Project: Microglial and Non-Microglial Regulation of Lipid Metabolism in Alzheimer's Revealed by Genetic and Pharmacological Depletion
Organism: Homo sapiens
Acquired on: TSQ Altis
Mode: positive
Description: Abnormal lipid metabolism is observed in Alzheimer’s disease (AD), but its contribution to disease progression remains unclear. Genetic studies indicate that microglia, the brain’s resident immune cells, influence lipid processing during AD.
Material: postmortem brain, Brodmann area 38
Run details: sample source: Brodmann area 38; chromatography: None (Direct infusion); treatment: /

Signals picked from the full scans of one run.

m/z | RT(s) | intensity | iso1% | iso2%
757.7 | 302 | 4.5e5 | - | -
777.3 | 302 | 3.9e5 | - | -
949.3 | 302 | 2.7e5 | - | -
642.2 | 303 | 3.9e5 | - | -
706.1 | 303 | 3.3e5 | - | -
829.9 | 303 | 3.0e5 | - | -
920.5 | 303 | 2.7e5 | - | -
904.5 | 303 | 2.7e5 | - | -
743.6 | 304 | 4.7e5 | - | -
637.4 | 304 | 4.4e5 | - | -
647.6 | 304 | 4.1e5 | - | -
676.6 | 304 | 3.7e5 | - | -
659.5 | 304 | 3.7e5 | - | -
719.8 | 304 | 3.3e5 | - | -
703.0 | 304 | 3.2e5 | - | -
886.5 | 304 | 3.0e5 | - | -
955.8 | 304 | 2.8e5 | - | -
669.5 | 305 | 5.9e5 | - | -
713.6 | 305 | 5.2e5 | - | -
693.7 | 305 | 5.1e5 | - | -
621.0 | 305 | 4.7e5 | - | -
672.9 | 305 | 3.9e5 | - | -
902.8 | 305 | 3.6e5 | - | -
609.6 | 305 | 3.0e5 | - | -
698.1 | 305 | 3.0e5 | - | -
672.2 | 305 | 2.7e5 | - | -
964.7 | 305 | 2.7e5 | - | -
859.3 | 305 | 2.7e5 | - | -
746.3 | 305 | 4.5e5 | - | -
634.6 | 305 | 4.2e5 | - | -
636.6 | 305 | 3.3e5 | - | -
624.3 | 306 | 5.1e5 | - | -
912.6 | 306 | 3.2e5 | - | -
826.3 | 306 | 3.2e5 | - | -
708.2 | 306 | 3.2e5 | - | -
696.4 | 307 | 8.9e5 | - | -
719.4 | 307 | 4.0e5 | 64 | -
828.3 | 307 | 3.6e5 | - | -
620.2 | 307 | 3.3e5 | - | -
715.4 | 307 | 3.2e5 | - | -
